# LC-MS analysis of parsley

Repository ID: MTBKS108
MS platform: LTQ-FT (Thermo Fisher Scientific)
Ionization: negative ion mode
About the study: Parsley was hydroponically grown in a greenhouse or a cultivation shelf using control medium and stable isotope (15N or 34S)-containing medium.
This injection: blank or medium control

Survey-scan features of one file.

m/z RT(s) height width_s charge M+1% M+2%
563.544 5412 1.1e3 214 - - -
453.252 5412 9.1e2 118 - - -
559.020 5412 8.4e2 22 - - -
565.611 5414 1.0e3 71 - - -
485.283 5414 9.7e2 35 - - -
521.221 5414 9.3e2 11 - - -
515.864 5414 9.1e2 49 - - -
390.276 5417 1.0e3 24 - - -
425.187 5417 9.6e2 35 - - -
552.741 5420 2.5e3 24 - - -
339.236 5420 1.6e3 66 - - -
345.466 5420 9.8e2 52 - - -
297.243 5420 9.5e2 60 - - -
394.817 5420 9.0e2 19 - - -
670.715 5420 8.5e2 52 - - -
482.212 5420 8.4e2 175 - - -
457.203 5420 8.2e2 57 - - -
368.505 5423 1.1e3 52 - - -
559.890 5423 1.0e3 264 - - -
439.284 5423 8.8e2 46 - - -
368.491 5425 1.3e3 32 - - -
422.266 5425 1.1e3 90 - - -
251.071 5425 9.9e2 38 - - -
422.798 5425 8.6e2 35 - - -
800.535 5425 8.5e2 19 - - -
1118.883 5425 8.5e2 43 - - -
441.263 5425 7.2e2 38 - - -
371.226 5425 6.9e2 35 - - -
789.612 5428 2.3e3 16 - - -
1105.442 5428 1.9e3 11 - - -
502.484 5428 1.4e3 19 - - -
345.458 5428 1.3e3 35 - - -
921.210 5428 1.2e3 49 - - -
325.138 5428 9.0e2 35 - - -
394.810 5428 8.7e2 24 - - -
536.099 5428 7.8e2 19 - - -
563.250 5428 7.4e2 27 - - -
313.238 5430 2.0e3 118 - - -
690.935 5430 1.9e3 16 - - -
520.091 5430 8.0e2 123 - - -
960.970 5433 1.0e3 49 - - -
747.871 5433 8.0e2 36 - - -
444.245 5433 6.9e2 55 - - -
381.260 5436 1.6e3 137 - - -
345.462 5436 1.4e3 35 - - -
325.143 5436 1.1e3 49 - - -
368.494 5436 1.0e3 33 - - -
439.273 5436 1.0e3 98 - - -
394.819 5436 8.9e2 33 - - -
445.239 5439 1.4e3 25 - - -
257.212 5439 1.2e3 71 - - -
392.292 5439 1.1e3 134 - - -
399.251 5439 1.1e3 49 - - -
232.924 5439 9.6e2 38 - - -
276.375 5439 9.3e2 27 - - -
380.976 5441 1.2e3 85 - - -
620.181 5441 8.8e2 80 - - -
492.127 5441 7.4e2 43 - - -
552.769 5444 1.6e3 17 - - -
481.996 5444 7.7e2 44 - - -
482.860 5444 7.5e2 25 - - -
310.902 5444 6.9e2 115 - - -
347.244 5447 9.2e2 63 - - -
481.243 5447 7.8e2 17 - - -
517.844 5447 7.7e2 27 - - -
430.248 5447 7.2e2 41 - - -
454.274 5450 1.9e3 11 - - -
502.506 5450 1.3e3 52 - - -
343.267 5450 1.2e3 85 - - -
394.827 5450 8.2e2 25 - - -
614.189 5452 2.3e3 19 - - -
425.213 5452 1.4e3 41 - - -
325.159 5452 8.1e2 33 - - -
532.130 5452 7.1e2 52 - - -
1105.958 5455 1.3e3 14 - - -
490.129 5455 9.4e2 28 - - -
1034.846 5455 9.3e2 16 - - -
485.283 5455 8.4e2 16 - - -
271.228 5458 2.2e3 82 - - -
368.504 5458 1.0e3 25 - - -
425.197 5458 9.1e2 50 - - -
552.138 5458 7.2e2 69 - - -
353.215 5461 1.1e3 19 - - -
828.576 5461 9.5e2 52 - - -
740.960 5461 8.4e2 19 - - -
785.452 5461 7.8e2 54 - - -
449.944 5461 7.8e2 22 - - -
481.566 5461 6.9e2 17 - - -
357.247 5463 2.4e3 58 - - -
614.147 5463 2.1e3 19 - - -
690.914 5463 1.9e3 11 - - -
688.581 5463 1.6e3 115 1 37 -
552.734 5463 1.4e3 19 - - -
474.963 5463 1.2e3 36 - - -
522.964 5463 1.2e3 41 - - -
454.274 5466 2.3e3 110 - - -
399.251 5466 9.7e2 39 - - -
251.071 5466 9.6e2 36 - - -
460.623 5466 8.3e2 25 - - -
412.237 5469 7.9e2 39 - - -
921.229 5472 1.5e3 55 - - -
394.819 5472 1.1e3 33 - - -
505.375 5474 9.2e2 176 - - -
405.268 5477 1.7e3 131 - - -
502.497 5477 1.5e3 22 - - -
1105.907 5477 1.2e3 17 - - -
425.190 5477 1.1e3 19 - - -
519.965 5477 9.1e2 44 - - -
444.973 5480 1.2e3 80 - - -
422.798 5480 9.0e2 176 - - -
834.520 5480 8.4e2 74 - - -
501.016 5480 6.8e2 30 - - -
489.208 5480 6.8e2 50 - - -
329.233 5486 1.3e3 39 - - -
482.858 5486 7.9e2 41 - - -
564.723 5486 7.4e2 25 - - -
452.233 5486 6.8e2 33 - - -
552.758 5488 2.4e3 44 - - -
789.645 5488 2.3e3 44 - - -
1381.863 5488 2.2e3 14 - - -
921.251 5488 1.4e3 58 - - -
573.323 5488 1.3e3 77 - - -
257.212 5488 1.2e3 83 - - -
325.153 5488 1.2e3 52 - - -
368.510 5488 1.2e3 52 - - -
492.126 5488 8.4e2 63 - - -
395.239 5491 1.2e3 108 - - -
404.255 5491 1.2e3 80 - - -
963.545 5491 8.8e2 41 - - -
232.925 5494 1.2e3 69 - - -
455.268 5494 9.4e2 80 - - -
837.219 5497 1.3e3 195 - - -
232.925 5497 1.1e3 69 - - -
389.236 5497 9.7e2 17 - - -
393.223 5497 7.9e2 83 - - -
800.537 5497 7.2e2 28 - - -
444.245 5497 6.8e2 41 - - -
690.934 5499 1.6e3 19 - - -
519.339 5499 1.2e3 61 - - -
263.211 5499 8.3e2 22 - - -
552.730 5502 2.3e3 22 - - -
502.484 5502 1.5e3 30 - - -
345.460 5502 1.1e3 52 - - -
251.071 5502 9.1e2 94 - - -
425.180 5502 7.2e2 25 - - -
394.810 5502 7.1e2 14 - - -
481.996 5505 1.0e3 52 - - -
375.257 5505 8.5e2 63 - - -
422.266 5510 1.1e3 55 - - -
368.492 5510 1.0e3 55 - - -
405.268 5513 1.7e3 50 - - -
614.135 5513 1.7e3 25 - - -
389.237 5513 1.1e3 16 - - -
368.491 5513 1.1e3 58 - - -
325.138 5513 8.6e2 25 - - -
1265.984 5513 8.2e2 121 - - -
515.865 5513 8.0e2 55 - - -
502.494 5516 1.9e3 52 - - -
325.146 5516 1.3e3 39 - - -
425.189 5516 1.2e3 63 - - -
394.819 5516 1.2e3 25 - - -
460.620 5516 1.0e3 52 - - -
483.182 5516 9.1e2 16 - - -
559.019 5516 8.1e2 83 - - -
747.872 5516 8.1e2 47 - - -
805.509 5516 7.7e2 47 - - -
325.138 5519 8.1e2 77 - - -
412.237 5519 7.6e2 25 - - -
325.134 5519 6.8e2 11 - - -
445.239 5521 1.7e3 41 - - -
449.382 5521 8.3e2 11 - - -
1105.462 5524 2.2e3 80 - - -
345.465 5524 1.6e3 96 - - -
325.145 5524 1.2e3 30 - - -
263.214 5524 8.5e2 19 - - -
251.248 5524 8.4e2 55 - - -
828.576 5524 7.9e2 44 - - -
225.062 5524 7.6e2 22 - - -
311.223 5524 7.0e2 36 - - -
313.238 5527 2.0e3 69 - - -
368.503 5527 1.3e3 22 - - -
394.824 5527 1.0e3 36 - - -
481.351 5527 8.2e2 27 - - -
379.244 5530 1.2e3 132 - - -
453.252 5532 9.2e2 69 - - -
297.243 5532 8.4e2 91 - - -
480.173 5535 9.6e2 118 - - -
670.716 5535 8.0e2 121 - - -
516.483 5535 7.4e2 28 - - -
371.226 5535 7.0e2 33 - - -
1118.886 5538 9.4e2 88 - - -
375.293 5541 9.7e2 173 - - -
470.261 5543 1.6e3 94 - - -
544.966 5543 7.7e2 55 - - -
359.262 5543 7.4e2 44 - - -
521.221 5546 1.3e3 121 - - -
461.234 5549 1.1e3 212 - - -
502.506 5549 9.5e2 19 - - -
273.207 5549 8.9e2 52 - - -
619.497 5549 8.3e2 50 - - -
325.143 5549 8.0e2 30 - - -
552.748 5552 2.4e3 49 - - -
485.282 5552 9.5e2 30 - - -
368.496 5552 9.0e2 30 - - -
450.226 5552 7.7e2 36 - - -
552.751 5554 2.4e3 19 - - -
789.634 5554 2.1e3 19 - - -
405.268 5554 1.4e3 19 - - -
475.213 5554 1.2e3 99 - - -
498.240 5554 9.7e2 19 - - -
449.382 5554 9.5e2 77 - - -
620.180 5554 8.9e2 47 - - -
325.151 5554 8.7e2 25 - - -
481.566 5554 8.6e2 91 - - -
368.501 5557 1.2e3 22 - - -
325.148 5557 9.7e2 44 - - -
425.194 5557 9.1e2 41 - - -
517.261 5557 8.7e2 88 - - -
310.902 5557 7.1e2 36 - - -
449.944 5557 6.8e2 38 - - -
1265.983 5560 8.6e2 27 - - -
665.484 5560 8.0e2 41 - - -
444.246 5563 1.0e3 52 - - -
590.971 5563 8.4e2 19 - - -
519.340 5563 8.1e2 30 - - -
431.977 5563 7.2e2 33 - - -
232.925 5565 1.3e3 36 - - -
345.458 5565 1.3e3 17 - - -
572.961 5565 9.6e2 39 - - -
394.808 5565 9.6e2 19 - - -
492.126 5565 8.9e2 91 - - -
311.223 5565 7.8e2 69 - - -
325.184 5565 6.9e2 74 - - -
789.611 5568 2.1e3 17 - - -
502.485 5568 1.5e3 22 - - -
380.976 5568 1.3e3 44 - - -
325.139 5568 1.2e3 17 - - -
921.210 5568 1.1e3 25 - - -
425.181 5568 1.1e3 22 - - -
460.612 5568 1.0e3 28 - - -
394.812 5568 9.4e2 19 - - -
744.953 5568 8.7e2 60 - - -
520.844 5568 8.3e2 102 - - -
273.207 5568 7.9e2 28 - - -
258.216 5568 7.8e2 25 - - -
1381.789 5571 2.1e3 19 - - -
454.274 5571 1.9e3 14 - - -
552.719 5574 1.7e3 8 - - -
510.497 5574 7.1e2 14 - - -
479.958 5574 7.0e2 25 - - -
449.312 5576 1.4e3 69 - - -
963.545 5576 8.9e2 47 - - -
481.244 5576 8.5e2 44 - - -
482.320 5576 8.1e2 28 - - -
481.996 5579 9.6e2 49 - - -
564.134 5579 9.4e2 39 - - -
676.605 5579 8.0e2 19 - - -
481.351 5579 7.6e2 25 - - -
826.552 5579 7.4e2 25 - - -
390.276 5582 7.4e2 91 - - -
389.237 5585 1.1e3 36 - - -
559.451 5585 9.0e2 38 - - -
408.268 5585 8.8e2 36 - - -
408.287 5590 1.5e3 162 - - -
1105.568 5590 1.0e3 25 - - -
425.193 5590 1.0e3 44 - - -
564.283 5590 7.9e2 27 - - -
285.028 5590 7.9e2 36 - - -
368.497 5593 1.6e3 19 - - -
485.282 5593 1.1e3 25 - - -
521.097 5593 8.6e2 22 - - -
399.834 5593 8.2e2 41 - - -
251.249 5593 7.3e2 30 - - -
502.495 5596 1.8e3 25 - - -
1105.462 5596 1.8e3 19 - - -
345.467 5596 1.4e3 25 - - -
394.819 5596 1.2e3 16 - - -
405.268 5596 1.2e3 55 - - -
325.146 5596 1.1e3 19 - - -
408.268 5596 9.1e2 14 - - -
1165.991 5596 8.3e2 30 - - -
519.339 5599 1.2e3 58 - - -
480.815 5599 1.0e3 77 - - -
800.536 5599 9.7e2 69 - - -
521.222 5599 7.8e2 25 - - -
425.181 5599 7.7e2 16 - - -
552.732 5601 2.5e3 16 - - -
310.902 5604 1.1e3 36 - - -
513.238 5607 1.2e3 113 - - -
392.292 5607 1.1e3 49 - - -
844.096 5607 1.1e3 77 - - -
957.132 5607 1.0e3 88 - - -
893.652 5607 9.6e2 14 - - -
454.274 5609 2.3e3 69 - - -
325.142 5609 8.4e2 16 - - -
438.253 5612 1.4e3 36 - - -
343.267 5612 1.1e3 17 - - -
371.226 5612 8.0e2 19 - - -
647.492 5612 7.7e2 30 - - -
789.645 5615 2.1e3 52 - - -
339.236 5615 1.8e3 165 - - -
444.972 5615 1.1e3 38 - - -
1118.879 5615 9.6e2 63 - - -
330.980 5615 9.5e2 63 - - -
1381.836 5618 2.2e3 44 - - -
789.632 5618 2.0e3 58 - - -
381.260 5618 1.8e3 118 - - -
785.450 5618 1.7e3 14 - - -
921.241 5618 1.5e3 19 - - -
345.471 5618 1.4e3 44 - - -
325.150 5618 1.2e3 66 - - -
1129.424 5618 1.1e3 121 - - -
620.180 5618 9.6e2 14 - - -
331.249 5618 9.6e2 74 - - -
644.960 5618 9.4e2 41 - - -
689.583 5618 8.1e2 19 - - -
232.925 5621 1.4e3 58 - - -
251.071 5621 1.0e3 74 - - -
519.966 5621 9.3e2 38 - - -
711.487 5621 7.6e2 38 - - -
1381.863 5623 2.2e3 14 - - -
552.767 5623 2.1e3 19 - - -
921.256 5623 1.3e3 25 - - -
502.516 5623 1.3e3 19 - - -
345.482 5623 1.2e3 19 - - -
368.513 5623 1.2e3 25 - - -
425.204 5623 1.1e3 36 - - -
747.870 5623 8.7e2 36 - - -
527.075 5623 6.9e2 22 - - -
449.944 5623 6.8e2 19 - - -
1105.487 5626 2.3e3 50 - - -
521.096 5626 9.7e2 47 - - -
565.613 5626 8.2e2 88 - - -
450.226 5626 7.9e2 30 - - -
285.029 5626 7.4e2 47 - - -
505.375 5629 1.1e3 94 - - -
263.218 5629 8.6e2 33 - - -
394.829 5629 8.6e2 25 - - -
444.245 5631 1.0e3 41 - - -
368.502 5634 1.2e3 52 - - -
451.292 5634 1.2e3 33 - - -
520.091 5634 8.2e2 61 - - -
463.273 5637 7.5e2 66 - - -
502.490 5640 1.5e3 60 - - -
519.966 5640 1.2e3 55 - - -
325.142 5640 9.7e2 91 - - -
515.864 5640 8.7e2 25 - - -
441.280 5640 7.2e2 38 - - -
559.452 5642 9.0e2 14 - - -
445.239 5645 1.8e3 107 - - -
550.141 5645 9.4e2 25 - - -
705.571 5645 8.0e2 52 - - -
443.259 5645 7.8e2 30 - - -
357.247 5648 2.4e3 121 - - -
329.233 5648 1.4e3 94 - - -
393.223 5648 8.6e2 74 - - -
749.430 5648 7.4e2 25 - - -
521.221 5651 1.5e3 44 - - -
444.246 5651 1.2e3 19 - - -
516.852 5651 8.1e2 19 - - -
1381.809 5656 2.3e3 96 - - -
311.168 5656 8.6e2 49 - - -
602.170 5656 8.3e2 91 - - -
1129.423 5659 1.2e3 19 - - -
408.268 5659 1.1e3 55 - - -
690.881 5659 8.6e2 22 - - -
404.255 5659 8.5e2 49 - - -
467.250 5659 8.2e2 17 - - -
747.871 5659 7.8e2 30 - - -
552.729 5662 2.3e3 27 - - -
267.233 5662 7.7e2 16 - - -
921.225 5664 1.3e3 52 - - -
516.222 5664 1.1e3 71 - - -
425.186 5664 9.8e2 58 - - -
276.378 5667 8.9e2 30 - - -
422.266 5667 8.1e2 60 - - -
502.499 5670 1.5e3 33 - - -
425.240 5670 1.2e3 71 - - -
394.823 5670 1.1e3 93 - - -
958.410 5670 9.2e2 38 - - -
527.075 5670 8.5e2 33 - - -
285.028 5670 8.4e2 77 - - -
225.062 5670 8.1e2 30 - - -
1265.985 5670 7.2e2 41 - - -
789.610 5673 2.1e3 27 - - -
449.313 5673 1.4e3 44 - - -
285.029 5673 1.1e3 36 - - -
563.544 5673 8.8e2 93 - - -
502.481 5675 1.6e3 36 - - -
837.216 5675 1.1e3 331 - - -
516.853 5675 9.4e2 71 - - -
375.294 5675 7.0e2 22 - - -
424.273 5678 1.4e3 135 - - -
412.237 5678 9.3e2 74 - - -
399.834 5678 7.3e2 52 - - -
444.245 5681 1.4e3 27 - - -
392.292 5681 1.2e3 69 - - -
368.493 5681 1.0e3 115 - - -
1079.773 5681 9.7e2 27 - - -
1105.383 5681 9.3e2 27 - - -
